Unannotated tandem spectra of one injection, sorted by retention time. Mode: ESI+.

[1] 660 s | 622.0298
289.943 (8), 290.928 (6), 331.953 (15), 351.960 (12), 353.956 (6), 393.970 (25), 395.967 (6), 413.977 (17), 415.973 (20), 455.987 (24), 457.983 (10), 475.995 (30), 477.990 (49), 540.006 (119), 541.008 (15), 558.017 (44), 559.020 (6), 622.030 (999)

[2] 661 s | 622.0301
287.949 (6), 289.944 (7), 331.955 (12), 351.960 (10), 393.971 (25), 413.977 (18), 415.973 (16), 455.987 (23), 457.983 (7), 475.994 (32), 477.989 (45), 540.006 (117), 541.010 (16), 558.018 (42), 622.030 (999)

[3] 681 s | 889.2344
149.044 (213), 167.054 (276), 221.086 (167), 225.043 (466), 239.096 (604), 240.095 (171), 285.011 (269), 299.061 (722), 300.061 (181), 341.020 (163), 355.070 (999), 356.070 (357), 357.069 (234), 359.028 (870), 360.027 (310), 361.027 (183), 429.090 (821), 430.092 (295)

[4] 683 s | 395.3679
145.102 (226), 161.136 (159), 187.122 (999), 382.336 (163)

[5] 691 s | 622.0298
289.943 (6), 331.953 (10), 351.961 (11), 353.955 (6), 393.970 (25), 413.977 (18), 415.973 (16), 455.989 (26), 457.984 (7), 475.993 (25), 477.990 (42), 478.988 (6), 540.007 (122), 541.011 (15), 558.017 (43), 559.020 (5), 622.030 (999)

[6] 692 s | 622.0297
287.946 (5), 289.943 (9), 331.954 (14), 351.961 (9), 393.970 (28), 395.967 (6), 413.977 (18), 415.972 (18), 455.988 (24), 457.985 (8), 475.994 (26), 477.990 (44), 478.988 (6), 540.007 (120), 541.009 (16), 558.017 (44), 559.022 (5), 622.030 (999)

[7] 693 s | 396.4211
102.091 (77), 109.100 (63), 187.124 (659), 188.128 (83), 213.136 (101), 382.335 (120), 396.421 (999)

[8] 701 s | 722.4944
439.201 (149), 495.267 (700), 496.270 (212), 551.329 (904), 552.331 (348), 553.339 (88), 607.393 (999), 608.398 (405), 609.400 (59), 663.454 (633), 664.459 (330), 665.463 (43)

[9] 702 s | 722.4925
439.204 (168), 440.207 (47), 495.268 (859), 496.271 (267), 497.274 (44), 551.330 (981), 552.333 (407), 553.337 (60), 607.393 (999), 608.396 (431), 609.398 (80), 663.456 (597), 664.458 (314), 665.462 (62), 685.439 (40)

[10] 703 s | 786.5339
123.091 (71), 124.087 (999), 125.084 (157), 495.265 (384), 496.268 (97), 551.328 (408), 552.333 (299), 607.393 (640), 608.397 (249), 609.395 (70), 663.455 (671), 664.459 (254), 665.464 (66)

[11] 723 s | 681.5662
679.577 (48), 681.568 (999)

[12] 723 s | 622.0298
269.938 (5), 289.943 (8), 291.938 (5), 331.953 (12), 351.961 (10), 353.956 (7), 393.970 (25), 413.977 (17), 415.972 (18), 455.988 (24), 457.983 (7), 475.994 (27), 477.990 (47), 478.991 (7), 540.007 (117), 541.010 (13), 558.018 (44), 622.030 (999)

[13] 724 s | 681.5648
264.267 (35), 309.283 (70), 681.566 (999)

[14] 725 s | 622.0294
289.943 (5), 290.925 (5), 331.953 (11), 351.959 (10), 393.971 (23), 413.976 (16), 415.972 (17), 455.988 (24), 457.983 (6), 475.994 (26), 477.989 (46), 478.986 (6), 540.006 (117), 541.009 (13), 558.017 (37), 559.021 (5), 622.029 (999)

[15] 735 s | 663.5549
495.271 (46), 663.555 (999)

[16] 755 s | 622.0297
289.943 (6), 290.928 (5), 331.955 (13), 351.961 (9), 373.963 (6), 393.970 (26), 413.977 (16), 415.971 (17), 455.988 (24), 457.983 (8), 475.992 (27), 477.991 (49), 478.990 (7), 540.006 (122), 541.010 (13), 558.017 (46), 559.020 (5), 622.030 (999)

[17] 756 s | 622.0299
289.943 (8), 291.939 (6), 329.957 (5), 331.954 (13), 351.962 (10), 393.971 (26), 413.977 (16), 415.971 (16), 455.988 (22), 457.984 (9), 475.993 (27), 477.989 (47), 478.990 (6), 540.007 (122), 541.008 (12), 558.017 (40), 622.030 (999)

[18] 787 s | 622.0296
289.942 (8), 291.941 (5), 331.954 (16), 333.948 (6), 351.961 (11), 352.940 (6), 393.971 (26), 413.978 (21), 415.972 (15), 455.988 (23), 457.981 (6), 475.994 (27), 477.990 (45), 540.006 (118), 541.012 (14), 558.019 (43), 559.018 (7), 622.029 (999)

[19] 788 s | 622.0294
269.940 (6), 289.945 (8), 291.943 (6), 329.960 (8), 331.952 (17), 351.958 (16), 393.971 (24), 395.967 (7), 413.976 (21), 415.973 (16), 455.991 (20), 475.992 (32), 477.990 (44), 540.005 (115), 541.007 (14), 558.017 (52), 620.432 (6), 622.029 (999)

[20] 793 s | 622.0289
289.943 (5), 331.954 (13), 351.961 (11), 373.963 (5), 393.970 (25), 395.967 (5), 413.976 (19), 415.971 (16), 455.988 (22), 457.981 (7), 475.992 (29), 477.990 (48), 540.005 (117), 541.006 (15), 558.015 (44), 559.022 (6), 622.029 (999)

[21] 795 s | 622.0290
289.943 (8), 331.953 (12), 333.949 (7), 351.957 (10), 353.955 (6), 393.970 (24), 413.976 (17), 415.973 (18), 455.989 (21), 457.982 (7), 475.993 (30), 477.989 (49), 478.991 (6), 540.006 (123), 541.008 (14), 558.017 (40), 559.018 (6), 622.029 (999)

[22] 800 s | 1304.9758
622.025 (63), 701.961 (999), 702.968 (188), 703.959 (435), 704.955 (40), 711.958 (89), 1304.978 (95)

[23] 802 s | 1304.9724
622.025 (43), 701.961 (999), 702.963 (124), 703.959 (433), 704.965 (53), 711.955 (65), 1304.976 (112)

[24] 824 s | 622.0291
289.942 (8), 331.952 (11), 333.950 (5), 351.959 (10), 393.970 (24), 395.967 (6), 413.976 (18), 415.971 (19), 455.986 (22), 457.983 (8), 475.993 (29), 477.989 (47), 478.990 (6), 540.006 (122), 541.009 (13), 558.016 (42), 559.019 (7), 622.029 (999)

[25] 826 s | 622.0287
289.943 (5), 291.939 (6), 331.954 (14), 351.960 (9), 353.954 (7), 393.970 (24), 413.976 (17), 415.972 (17), 455.986 (21), 457.982 (6), 475.994 (27), 477.989 (45), 478.989 (6), 540.006 (114), 541.010 (14), 558.017 (43), 559.020 (5), 622.029 (999)

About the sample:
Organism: Homo sapiens
Instrument: maXis
Preparation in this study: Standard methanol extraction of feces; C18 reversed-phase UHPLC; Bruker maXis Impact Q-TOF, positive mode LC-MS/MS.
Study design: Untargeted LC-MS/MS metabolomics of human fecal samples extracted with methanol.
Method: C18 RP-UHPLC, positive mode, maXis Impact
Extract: methanol
Material: feces
Title: DDW fecal samples
MassIVE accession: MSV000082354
